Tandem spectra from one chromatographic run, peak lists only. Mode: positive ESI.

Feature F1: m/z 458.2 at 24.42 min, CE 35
strong (>30%): 175.1
medium (5-30%): 133.0 249.1 319.1 423.2 440.3
weak (<5%): 405.0 439.4 441.1

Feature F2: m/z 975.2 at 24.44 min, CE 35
strong (>30%): 799.1
medium (5-30%): 353.2 447.3 529.2 957.0

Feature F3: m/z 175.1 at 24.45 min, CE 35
strong (>30%): 119.0 133.1
medium (5-30%): 105.1 147.2
weak (<5%): 69.0

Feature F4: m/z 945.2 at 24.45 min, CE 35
strong (>30%): 769.0
medium (5-30%): 271.2 323.2 447.3 499.1

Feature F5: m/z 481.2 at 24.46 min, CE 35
strong (>30%): 289.1 463.2
medium (5-30%): 287.1

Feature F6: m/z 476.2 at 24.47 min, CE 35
strong (>30%): 175.1 193.1

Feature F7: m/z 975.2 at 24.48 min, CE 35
strong (>30%): 799.2
medium (5-30%): 353.2 447.2 529.1 622.9 798.5 938.1 956.4

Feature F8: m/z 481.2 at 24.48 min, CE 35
strong (>30%): 289.1
medium (5-30%): 287.2 463.2
weak (<5%): 245.2 437.3

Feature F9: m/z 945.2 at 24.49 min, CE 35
strong (>30%): 769.2
medium (5-30%): 271.2 323.2 447.2 499.2 768.4

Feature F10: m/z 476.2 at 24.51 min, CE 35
strong (>30%): 175.2 193.1

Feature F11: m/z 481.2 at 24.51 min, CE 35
strong (>30%): 289.1
medium (5-30%): 287.1
weak (<5%): 245.3 437.3

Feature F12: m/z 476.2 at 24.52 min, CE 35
strong (>30%): 175.2 176.3 193.1 194.1
medium (5-30%): 431.2 433.5 445.0 459.3
weak (<5%): 432.7

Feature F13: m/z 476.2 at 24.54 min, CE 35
strong (>30%): 175.2 193.1

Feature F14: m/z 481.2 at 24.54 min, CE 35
strong (>30%): 289.1
medium (5-30%): 287.2
weak (<5%): 437.3

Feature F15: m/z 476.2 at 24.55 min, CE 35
strong (>30%): 175.1 176.1 193.2 194.2
medium (5-30%): 431.1 433.3 459.0 461.1 467.9
weak (<5%): 445.3

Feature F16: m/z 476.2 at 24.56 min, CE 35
strong (>30%): 175.1 193.1

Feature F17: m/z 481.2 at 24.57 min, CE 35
strong (>30%): 289.1
medium (5-30%): 287.2 437.3
weak (<5%): 463.2

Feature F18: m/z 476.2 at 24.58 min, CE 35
strong (>30%): 175.1 176.2 193.1 194.1 431.1 459.3
medium (5-30%): 301.2 315.2 335.1 433.2 445.1 461.1 467.6
weak (<5%): 388.2

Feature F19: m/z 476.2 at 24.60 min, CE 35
strong (>30%): 175.1 193.1

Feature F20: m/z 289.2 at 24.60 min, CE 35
strong (>30%): 253.1 271.0
medium (5-30%): 235.1

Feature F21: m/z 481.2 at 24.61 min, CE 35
strong (>30%): 289.1
medium (5-30%): 287.1 437.4 463.2
weak (<5%): 245.2

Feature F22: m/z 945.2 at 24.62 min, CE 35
strong (>30%): 769.1
medium (5-30%): 271.1 323.1 447.2
weak (<5%): 499.1

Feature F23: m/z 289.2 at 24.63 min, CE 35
strong (>30%): 253.0 271.1
medium (5-30%): 235.1

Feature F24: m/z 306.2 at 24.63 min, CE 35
strong (>30%): 289.0

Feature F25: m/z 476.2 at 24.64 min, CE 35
strong (>30%): 175.3 193.1
medium (5-30%): 413.3 414.4 415.3 457.3 458.3

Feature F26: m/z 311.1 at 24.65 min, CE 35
strong (>30%): 249.3 293.2
medium (5-30%): 251.2

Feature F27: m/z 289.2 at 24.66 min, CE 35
strong (>30%): 253.1 271.0
medium (5-30%): 235.2

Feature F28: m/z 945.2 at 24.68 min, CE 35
strong (>30%): 769.2
medium (5-30%): 271.2 323.1 447.2 499.1 768.5 901.3
weak (<5%): 900.4 926.3

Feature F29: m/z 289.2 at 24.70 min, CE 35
strong (>30%): 253.1 271.0
medium (5-30%): 235.1

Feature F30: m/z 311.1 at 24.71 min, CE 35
strong (>30%): 249.3 293.2
medium (5-30%): 251.2
weak (<5%): 275.3 279.4

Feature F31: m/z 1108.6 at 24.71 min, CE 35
strong (>30%): 341.3 720.5 722.8 724.5 771.6 787.4 806.1 834.2 900.8 919.3 920.5 951.5 1023.1 1046.5 1064.1 1064.8 1076.4 1090.6
medium (5-30%): 558.8 609.1 698.7 952.4

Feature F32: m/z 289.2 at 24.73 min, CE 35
strong (>30%): 253.1 271.1
medium (5-30%): 235.1 270.4

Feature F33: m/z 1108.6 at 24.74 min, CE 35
strong (>30%): 441.6 914.2 945.9 947.3 1076.2
medium (5-30%): 354.4 401.8 429.4 457.0 546.4 594.0 650.4 724.9 800.4 857.0 882.4 926.7 932.4 992.7 1044.4 1063.8 1064.7

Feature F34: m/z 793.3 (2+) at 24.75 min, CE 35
strong (>30%): 534.3 1043.3 1175.3
medium (5-30%): 468.2 525.2 543.3 703.2
weak (<5%): 749.4 1321.4 1453.3

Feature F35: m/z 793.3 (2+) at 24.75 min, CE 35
strong (>30%): 534.3 1043.3 1175.3
medium (5-30%): 468.3 525.2 543.2 703.3 1044.3 1176.3
weak (<5%): 640.3 1279.2

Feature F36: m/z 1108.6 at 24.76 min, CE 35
strong (>30%): 347.3 472.8 874.9 929.6 933.8 947.4 959.1 976.8 1012.4 1065.1 1065.8 1077.4 1082.0 1091.2
medium (5-30%): 659.4 751.7 785.9 801.2 962.4 999.3 1003.8 1043.4

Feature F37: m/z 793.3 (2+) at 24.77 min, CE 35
strong (>30%): 534.3 534.9 1043.3 1044.3 1175.4
medium (5-30%): 393.5 468.4 525.2 543.4 550.3 727.3 997.4 1045.4 1176.4 1177.4
weak (<5%): 381.3 444.2 640.2 703.2 1279.3

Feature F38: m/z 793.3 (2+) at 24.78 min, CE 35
strong (>30%): 534.2 1043.4 1175.3
medium (5-30%): 468.2 525.2 534.9 543.4 640.2 703.3 727.5 997.2 1044.4 1176.4 1279.3
weak (<5%): 444.2

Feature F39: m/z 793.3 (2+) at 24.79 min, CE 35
strong (>30%): 534.5 1043.4 1044.3 1176.3
medium (5-30%): 468.4 525.2 535.4 543.5 703.7 1045.4 1175.3
weak (<5%): 550.5 640.4 1454.6

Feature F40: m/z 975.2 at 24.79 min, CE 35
strong (>30%): 799.2
medium (5-30%): 271.1 353.0 447.1 798.4 956.5
weak (<5%): 942.4

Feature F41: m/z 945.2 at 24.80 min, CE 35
strong (>30%): 769.0
medium (5-30%): 271.2 323.1 447.2 499.0
weak (<5%): 798.4 927.3

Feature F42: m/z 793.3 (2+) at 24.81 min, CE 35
strong (>30%): 534.4 1043.3 1044.4 1175.3
medium (5-30%): 444.3 468.2 525.2 535.4 543.3 550.4 640.3 703.3 1045.4 1176.3 1279.3
weak (<5%): 469.1 1177.3 1453.4

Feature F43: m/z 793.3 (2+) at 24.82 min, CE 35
strong (>30%): 534.3 1043.3 1175.3
medium (5-30%): 444.2 468.3 525.3 543.3 550.4 640.2 703.3 1044.3 1176.3 1279.3
weak (<5%): 775.3

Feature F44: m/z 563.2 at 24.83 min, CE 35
strong (>30%): 315.1
medium (5-30%): 177.1 387.2

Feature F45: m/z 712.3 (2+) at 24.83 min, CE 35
strong (>30%): 453.2 881.4 1013.4
medium (5-30%): 312.2 387.3 462.2 689.2 835.3 1291.2
weak (<5%): 363.1 423.0 555.4 646.2 833.2 967.3

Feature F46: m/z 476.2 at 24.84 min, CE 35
strong (>30%): 175.1 193.1
medium (5-30%): 300.3 357.5 413.2 430.3 440.4 457.5 458.3 459.4
weak (<5%): 173.3 358.3

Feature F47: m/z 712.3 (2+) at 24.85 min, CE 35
strong (>30%): 453.1 453.9 881.4 1013.4
medium (5-30%): 312.3 387.3 462.2 462.9 555.3 646.3 689.1 835.4 836.4 882.5 1014.4 1291.3
weak (<5%): 363.1 423.0 833.0 863.5 977.3 1292.4

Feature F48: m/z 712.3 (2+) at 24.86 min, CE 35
strong (>30%): 453.3 881.5 1013.4
medium (5-30%): 312.2 387.3 462.3 835.4 882.5 1014.4 1291.4

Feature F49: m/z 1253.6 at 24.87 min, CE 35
strong (>30%): 999.4 1073.4 1191.4

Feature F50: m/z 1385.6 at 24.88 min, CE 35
strong (>30%): 1113.3 1324.7
medium (5-30%): 1114.1 1332.4

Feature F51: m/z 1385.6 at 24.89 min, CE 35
strong (>30%): 481.7 493.3 519.4 589.0 602.9 618.6 633.3 735.2 796.8 928.9 934.9 1070.2 1084.2 1137.4 1205.1 1221.9 1228.9 1291.8 1356.3 1363.1 1365.1 1367.9

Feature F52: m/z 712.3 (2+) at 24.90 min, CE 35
strong (>30%): 453.2 881.4 1013.5
medium (5-30%): 312.2 387.3 462.3 835.4 1291.3
weak (<5%): 363.3 423.0 833.2 977.3

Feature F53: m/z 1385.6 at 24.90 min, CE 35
strong (>30%): 1093.3 1342.6 1368.0 1368.6
medium (5-30%): 978.3

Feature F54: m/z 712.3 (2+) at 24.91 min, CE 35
strong (>30%): 453.4 881.5
medium (5-30%): 312.3 387.2 462.3 835.4 882.4 1013.4 1014.5 1291.5
weak (<5%): 646.4 689.4

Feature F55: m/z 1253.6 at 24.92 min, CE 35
strong (>30%): 779.7 1191.8 1221.2 1223.2
medium (5-30%): 934.7 1209.8

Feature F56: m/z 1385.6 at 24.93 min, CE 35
strong (>30%): 390.8 519.1 633.7 647.1 669.1 705.3 721.1 1016.7 1042.5 1066.7 1090.2 1107.2 1146.3 1224.2 1232.6 1281.0 1286.1 1302.5 1339.6 1341.5 1358.1 1368.2

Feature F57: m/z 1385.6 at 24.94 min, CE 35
strong (>30%): 885.6 1108.8

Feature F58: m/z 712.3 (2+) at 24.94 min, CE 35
strong (>30%): 453.2 881.4
medium (5-30%): 312.2 387.2 462.2 835.4 1013.4
weak (<5%): 1291.3

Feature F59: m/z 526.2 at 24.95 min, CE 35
strong (>30%): 494.2

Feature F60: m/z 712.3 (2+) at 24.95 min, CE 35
strong (>30%): 453.3 881.4
medium (5-30%): 312.1 387.4 462.2 835.4 882.4 1013.4 1014.5 1291.3

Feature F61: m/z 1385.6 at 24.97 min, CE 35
strong (>30%): 588.8 866.6 911.7 927.2 1182.6 1221.4 1251.6 1252.5 1332.1 1367.7
medium (5-30%): 440.4 501.1 744.7 825.8 842.1 919.4 929.4 989.3 1107.8 1139.3 1223.5 1321.4

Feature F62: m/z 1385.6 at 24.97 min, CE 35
strong (>30%): 912.4 1098.0 1118.5 1324.7

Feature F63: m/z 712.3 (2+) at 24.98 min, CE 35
strong (>30%): 453.2 881.4 1013.3
medium (5-30%): 312.3 387.3 462.2 835.5 1291.2

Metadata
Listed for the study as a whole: Medicago truncatula, blank sample
Instrument: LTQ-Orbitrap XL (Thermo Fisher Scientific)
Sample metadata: organism: Medicago truncatula; treatment: 15N-labeled; cultivar: Jemalong A17; tissue: shoot
Data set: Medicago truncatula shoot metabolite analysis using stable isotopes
